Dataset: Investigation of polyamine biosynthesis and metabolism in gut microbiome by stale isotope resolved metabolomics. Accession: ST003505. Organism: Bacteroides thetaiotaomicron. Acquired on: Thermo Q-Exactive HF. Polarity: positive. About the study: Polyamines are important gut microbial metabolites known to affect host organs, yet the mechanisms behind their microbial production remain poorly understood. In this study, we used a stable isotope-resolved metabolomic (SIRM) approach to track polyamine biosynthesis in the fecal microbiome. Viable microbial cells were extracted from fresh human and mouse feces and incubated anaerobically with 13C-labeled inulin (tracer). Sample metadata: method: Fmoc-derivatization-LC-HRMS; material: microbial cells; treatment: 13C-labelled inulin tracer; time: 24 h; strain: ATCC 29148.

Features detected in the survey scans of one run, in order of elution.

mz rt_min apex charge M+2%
129.1275 0.06 7.9e5 - -
115.1120 0.09 1.0e6 - -
107.0495 0.09 8.8e5 - -
129.1275 0.12 7.2e5 - -
149.0234 0.18 2.9e6 - -
92.0626 0.20 1.1e6 - -
115.1120 0.21 9.3e5 - -
101.0965 0.22 7.6e5 - -
121.0650 0.23 3.0e6 - -
81.0705 0.23 9.4e5 - -
115.1123 0.23 9.4e5 - -
107.0495 0.23 8.7e5 - -
115.1120 0.32 9.3e5 - -
114.0553 0.33 7.7e5 - -
149.0234 0.37 2.8e6 - -
129.1275 0.37 7.5e5 - -
115.1120 0.39 9.2e5 - -
114.0553 0.39 8.4e5 - -
121.0650 0.41 3.0e6 - -
81.0705 0.41 9.2e5 - -
119.0858 0.41 8.2e5 - -
279.1591 0.41 7.9e5 - -
115.1120 0.45 9.1e5 - -
297.0825 0.50 1.1e6 - -
92.0626 0.50 9.0e5 - -
149.0234 0.51 2.7e6 - -
403.2326 0.51 9.3e5 1 -
101.0965 0.51 8.5e5 - -
121.0650 0.54 2.7e6 1 -
123.0793 0.55 2.2e6 - -
100.0399 0.56 1.4e6 - -
171.9930 0.57 6.4e6 1 -
102.0134 0.57 6.4e6 - -
154.9903 0.57 4.5e6 1 12
159.9692 0.57 4.5e6 1 -
131.9744 0.57 3.5e6 - -
200.9724 0.57 2.0e6 - -
199.9880 0.57 1.8e6 - -
86.0606 0.57 1.5e6 - -
98.0605 0.57 1.3e6 - -
97.0080 0.57 1.3e6 - -
246.9355 0.57 1.2e6 - -
114.9718 0.57 1.1e6 - -
114.0552 0.57 1.0e6 - -
146.9803 0.57 1.0e6 - -
102.0918 0.57 8.0e5 - -
169.9774 0.57 7.4e5 - -
176.9720 0.58 2.7e6 - -
108.5179 0.58 1.9e6 1 -
251.9144 0.58 7.6e5 - -
143.9969 0.59 8.9e5 - -
82.5377 0.60 1.4e6 - -
139.9823 0.60 7.9e5 - -
148.0186 0.61 3.4e6 - -
97.0081 0.61 1.9e6 - -
78.9977 0.62 1.8e6 - -
143.9969 0.66 1.0e6 - -
148.0186 0.68 3.5e6 - -
222.9611 0.68 9.1e5 - -
151.9498 0.68 8.4e5 - -
149.9529 0.69 1.2e6 - -
106.9923 0.69 1.2e6 - -
176.0136 0.70 2.4e6 - -
84.9603 0.70 2.3e6 - -
143.9969 0.70 9.4e5 - -
125.9865 0.71 3.2e6 - -
97.0081 0.71 1.9e6 - -
198.0010 0.71 1.6e6 - -
90.5264 0.72 4.3e6 - -
99.5316 0.72 3.3e6 - -
82.5377 0.72 1.5e6 - -
167.0129 0.72 7.8e5 - -
79.0185 0.72 7.3e5 - -
207.9854 0.73 8.8e5 - -
139.9823 0.73 8.8e5 - -
115.9644 0.74 9.7e5 - -
118.0866 0.76 2.2e6 - -
84.9603 0.76 2.1e6 - -
163.0390 0.76 1.3e6 - -
130.1592 0.76 1.2e6 1 -
122.0579 0.79 2.3e6 - -
90.9771 0.79 1.3e6 - -
140.0683 0.80 2.0e6 1 -
130.1592 0.80 1.0e6 - -
156.0422 0.80 7.3e5 - -
224.9563 0.81 8.6e5 - -
196.9614 0.82 2.6e6 1 4
168.9664 0.82 9.9e5 - -
220.9346 0.82 8.8e5 - -
288.9220 0.83 1.6e6 - -
157.1700 0.83 1.2e6 - -
185.1149 0.83 1.0e6 - -
304.8944 0.83 8.2e5 - -
136.0481 0.84 7.9e5 - -
122.0578 0.84 4.3e6 - -
110.0579 0.84 1.4e6 - -
105.1107 0.85 1.7e6 - -
217.0472 0.87 1.0e6 - -
122.0578 0.88 5.0e6 - -
703.8662 0.88 3.3e6 - -
136.0482 0.88 3.3e6 - -
941.3231 0.88 1.1e6 - -
635.3771 0.88 1.0e6 - -
975.8150 0.88 9.9e5 - -
840.8419 0.88 8.8e5 - -
873.8345 0.88 8.1e5 - -
110.0580 0.91 1.9e6 - -
214.1298 0.91 1.4e6 - -
304.8723 0.91 9.7e5 - -
948.8064 0.91 7.6e5 1 -
668.8693 0.92 7.1e6 1 -
974.8128 0.92 6.5e6 - -
872.8315 0.92 6.2e6 - -
136.0482 0.92 4.7e6 1 -
940.8189 0.92 3.9e6 1 -
744.8443 0.92 2.6e6 1 -
771.3520 0.92 2.6e6 2 -
737.3579 0.92 2.5e6 2 -
514.8751 0.92 2.2e6 - -
703.3641 0.92 2.1e6 1 -
805.3460 0.92 2.0e6 2 -
582.8622 0.92 1.9e6 1 6
846.8247 0.92 1.8e6 - -
600.8821 0.92 1.8e6 - -
710.8499 0.92 1.8e6 1 -
146.1176 0.92 1.8e6 - -
812.8311 0.92 1.7e6 1 -
873.3334 0.92 1.6e6 1 -
650.8498 0.92 1.6e6 - -
669.3712 0.92 1.4e6 2 -
301.1410 0.92 1.4e6 - -
880.8183 0.92 1.3e6 1 -
676.8569 0.92 1.2e6 1 -
231.0854 0.92 9.8e5 1 -
78.0945 0.92 8.9e5 - -
914.8124 0.92 8.5e5 - -
132.1132 0.92 7.9e5 - -
85.6484 0.92 7.4e5 - -
105.1107 0.93 4.7e6 1 -
446.8876 0.93 3.2e6 1 -
378.9002 0.93 3.2e6 1 6
839.3393 0.93 2.2e6 2 -
228.1456 0.93 2.1e6 1 -
778.8376 0.93 1.9e6 1 -
109.1241 0.93 1.8e6 - -
718.8371 0.93 1.3e6 - -
704.8676 0.93 1.2e6 - -
310.9127 0.93 1.2e6 - -
370.1598 0.93 1.1e6 - -
854.8123 0.93 9.9e5 - -
174.9381 0.93 9.7e5 - -
975.3155 0.93 8.1e5 - -
152.0221 0.93 7.4e5 - -
786.8242 0.94 1.2e6 1 -
158.0438 0.94 9.0e5 - -
257.1008 0.95 3.8e6 1 -
130.0976 0.95 2.1e6 - -
146.0924 0.96 1.4e6 - -
635.9099 0.98 5.5e6 1 -
703.8975 0.98 5.1e6 1 -
771.8858 0.98 4.3e6 1 -
839.8741 0.98 3.2e6 - -
110.0604 0.98 3.1e6 1 -
202.1803 0.98 1.9e6 - -
907.8611 0.98 1.6e6 - -
124.0394 0.98 1.1e6 - -
975.8498 0.98 8.7e5 - -
363.9603 0.99 6.4e6 1 -
567.9227 0.99 6.0e6 1 -
290.0860 0.99 3.6e6 1 15
139.0503 0.99 2.3e6 - -
840.9090 0.99 1.8e6 - -
908.8961 0.99 1.1e6 - -
102.1282 0.99 8.6e5 - -
174.0388 0.99 8.1e5 - -
456.1709 0.99 8.0e5 - -
432.9820 1.00 7.1e6 1 -
568.9568 1.00 6.9e6 1 -
235.1190 1.00 4.8e6 1 -
636.9441 1.00 3.8e6 1 -
704.9315 1.00 3.4e6 1 -
772.9201 1.00 2.2e6 - -
311.9468 1.00 1.8e6 - -
773.9545 1.00 1.7e6 - -
237.1347 1.00 1.5e6 - -
227.9857 1.00 1.4e6 - -
208.0694 1.00 1.4e6 - -
156.9985 1.00 1.4e6 - -
841.9431 1.00 1.2e6 - -
346.0251 1.00 1.1e6 - -
166.0727 1.00 1.0e6 - -
265.9828 1.00 8.6e5 - -
181.0097 1.00 7.1e5 - -
569.9908 1.01 5.3e6 - -
637.9779 1.01 4.3e6 1 -
705.9655 1.01 2.3e6 - -
174.0139 1.01 1.8e6 - -
774.9877 1.01 1.5e6 - -
842.9767 1.01 8.9e5 - -
706.9995 1.02 3.2e6 1 -
380.9685 1.02 9.5e5 - -
145.0295 1.02 8.2e5 - -
159.0278 1.03 4.3e6 - -
210.0502 1.03 3.4e6 - -
158.0635 1.03 2.5e6 - -
502.0034 1.04 5.0e6 1 -
776.0212 1.04 4.0e6 1 -
123.0555 1.04 3.8e6 - -
844.0089 1.04 1.3e6 - -
270.1107 1.04 1.2e6 - -
415.0465 1.04 1.1e6 - -
639.0120 1.05 5.4e6 1 -
221.0906 1.05 2.4e6 - -
150.0584 1.05 1.9e6 - -
230.1752 1.05 1.9e6 - -
283.1053 1.05 1.9e6 - -
269.1073 1.05 1.8e6 - -
347.0590 1.05 1.8e6 - -
161.0185 1.05 1.6e6 - -
913.0298 1.05 9.1e5 - -
404.0675 1.05 8.2e5 - -
845.0428 1.05 5.3e6 1 -
275.0251 1.05 4.6e6 - -
318.1649 1.05 2.8e6 2 -
296.1518 1.05 2.3e6 - -
177.9704 1.05 1.6e6 - -
586.9990 1.05 1.5e6 - -
251.1004 1.05 1.4e6 - -
722.0493 1.05 1.3e6 - -
180.9906 1.05 1.3e6 - -
180.0884 1.05 1.1e6 - -
272.0253 1.05 1.1e6 - -
386.0934 1.05 9.9e5 - -
108.0424 1.05 9.4e5 - -
207.0741 1.05 8.4e5 - -
290.9991 1.05 7.7e5 - -
86.0606 1.06 4.3e6 - -
412.0341 1.06 3.9e6 - -
340.1778 1.06 2.1e6 - -
585.0403 1.06 1.7e6 - -
448.0318 1.06 1.3e6 - -
273.1207 1.06 1.3e6 - -
470.1666 1.06 1.0e6 - -
348.1765 1.06 8.6e5 - -
271.1142 1.06 8.3e5 - -
301.1162 1.06 7.6e5 - -
124.0395 1.07 5.7e6 - -
484.0679 1.07 3.8e6 - -
129.0660 1.07 2.6e6 - -
312.9809 1.07 2.5e6 - -
358.0986 1.07 1.9e6 - -
420.1142 1.07 1.3e6 - -
427.2653 1.07 1.1e6 - -
184.0581 1.07 1.0e6 - -
552.2793 1.07 8.5e5 - -
191.9461 1.07 8.3e5 - -
344.0829 1.07 8.0e5 - -
160.1134 1.07 7.7e5 - -
331.9575 1.07 7.2e5 - -
159.9903 1.08 3.3e6 - -
557.9904 1.08 1.4e6 - -
164.0932 1.08 9.9e5 - -
188.1282 1.08 9.0e5 - -
115.0505 1.08 8.7e5 - -
152.0682 1.08 8.1e5 - -
317.9996 1.08 8.1e5 - -
152.0568 1.08 7.8e5 - -
443.9715 1.08 7.3e5 - -
320.9509 1.09 3.5e6 - -
159.0088 1.09 2.8e6 - -
210.9802 1.09 2.2e6 - -
321.2017 1.09 1.5e6 - -
212.0894 1.09 1.2e6 - -
381.2204 1.09 1.0e6 - -
304.1927 1.09 8.9e5 - -
173.1074 1.09 8.4e5 - -
159.9849 1.09 8.2e5 - -
350.2064 1.09 7.7e5 - -
388.1090 1.09 7.5e5 - -
332.8716 1.10 6.1e6 3 -
113.0349 1.10 6.0e6 - -
132.1020 1.10 5.2e6 1 -
523.0791 1.10 4.0e6 - -
209.1260 1.10 3.9e6 - -
292.1922 1.10 3.8e6 - -
236.1006 1.10 3.4e6 - -
409.1835 1.10 3.4e6 - -
249.0611 1.10 2.9e6 - -
621.0768 1.10 2.7e6 1 -
86.0970 1.10 2.2e6 - -
265.1160 1.10 2.2e6 - -
290.7916 1.10 2.0e6 - -
758.0855 1.10 1.8e6 - -
313.7983 1.10 1.8e6 - -
314.1963 1.10 1.7e6 - -
391.4946 1.10 1.7e6 2 -
342.8750 1.10 1.7e6 - -
362.9869 1.10 1.6e6 - -
449.9898 1.10 1.6e6 - -
107.0495 1.10 1.5e6 - -
160.9955 1.10 1.5e6 - -
309.1817 1.10 1.5e6 2 -
267.0775 1.10 1.4e6 - -
248.2221 1.10 1.4e6 - -
256.1768 1.10 1.2e6 - -
183.1129 1.10 1.2e6 - -
265.0973 1.10 1.2e6 - -
363.2375 1.10 1.2e6 - -
211.1329 1.10 1.1e6 - -
245.1496 1.10 1.1e6 - -
245.1860 1.10 1.1e6 - -
176.9756 1.10 1.0e6 - -
495.1077 1.10 1.0e6 - -
797.0968 1.10 9.4e5 - -
341.1860 1.10 9.2e5 - -
173.1286 1.10 9.1e5 - -
267.7845 1.10 8.7e5 - -
629.3145 1.10 8.0e5 - -
402.1250 1.10 7.9e5 - -
283.1265 1.10 7.5e5 - -
226.1186 1.10 7.5e5 - -
262.0975 1.10 7.4e5 - -
330.2024 1.10 7.3e5 - -
360.1918 1.11 7.0e6 1 16
264.1320 1.11 6.3e6 - -
215.1391 1.11 6.2e6 - -
376.2231 1.11 6.1e6 1 -
333.1576 1.11 5.4e6 - -
613.3407 1.11 5.2e6 - -
497.2360 1.11 5.2e6 1 -
387.1249 1.11 5.0e6 1 -
371.0937 1.11 4.7e6 - -
118.0654 1.11 4.6e6 - -
421.1092 1.11 4.6e6 1 -
453.2098 1.11 4.5e6 1 -
279.1340 1.11 4.1e6 - -
137.0459 1.11 3.8e6 - -
347.1733 1.11 3.8e6 - -
530.2975 1.11 3.3e6 - -
435.1251 1.11 3.2e6 - -
356.1369 1.11 3.1e6 1 -
541.2625 1.11 2.8e6 - -
386.0700 1.11 2.6e6 - -
290.5908 1.11 2.5e6 - -
344.2071 1.11 2.4e6 - -
401.1411 1.11 2.3e6 - -
91.0547 1.11 2.1e6 - -
159.0918 1.11 2.0e6 - -
285.1347 1.11 1.9e6 - -
373.1098 1.11 1.9e6 - -
660.0876 1.11 1.8e6 - -
187.1442 1.11 1.8e6 - -
368.2332 1.11 1.8e6 - -
432.2805 1.11 1.7e6 - -
272.1857 1.11 1.7e6 - -
585.2883 1.11 1.7e6 - -
326.2074 1.11 1.6e6 - -
386.1298 1.11 1.6e6 - -
125.0711 1.11 1.6e6 - -
252.1658 1.11 1.5e6 - -
164.1071 1.11 1.5e6 - -
391.7455 1.11 1.5e6 - -
138.0914 1.11 1.5e6 - -
452.2256 1.11 1.4e6 - -
518.2589 1.11 1.3e6 - -
153.1023 1.11 1.3e6 - -
253.1161 1.11 1.2e6 - -
225.1234 1.11 1.2e6 - -
257.1802 1.11 1.2e6 - -
400.1271 1.11 1.1e6 - -
228.2323 1.11 1.1e6 - -
389.5884 1.11 1.1e6 - -
320.1611 1.11 1.0e6 - -
298.0271 1.11 1.0e6 - -
421.2047 1.11 1.0e6 - -
218.2116 1.11 1.0e6 - -
410.0913 1.11 9.7e5 - -
411.2604 1.11 9.5e5 - -
382.1740 1.11 9.4e5 - -
627.3499 1.11 9.4e5 - -
193.1700 1.11 9.2e5 - -
384.2045 1.11 9.2e5 - -
485.0713 1.11 9.2e5 - -
410.1413 1.11 8.9e5 - -
398.2050 1.11 8.9e5 - -
429.2357 1.11 8.9e5 - -
340.6799 1.11 8.7e5 - -
152.1071 1.11 8.6e5 - -
377.1786 1.11 8.5e5 - -
435.0363 1.11 8.4e5 - -
249.1220 1.11 8.4e5 - -
237.1217 1.11 8.2e5 - -
658.3701 1.11 8.2e5 - -
183.0917 1.11 8.1e5 - -
122.0684 1.11 8.0e5 - -
259.1765 1.11 7.7e5 - -
192.0631 1.11 7.4e5 - -
362.2075 1.11 7.3e5 - -
257.0452 1.11 7.0e5 - -
234.0850 1.12 6.0e6 - -
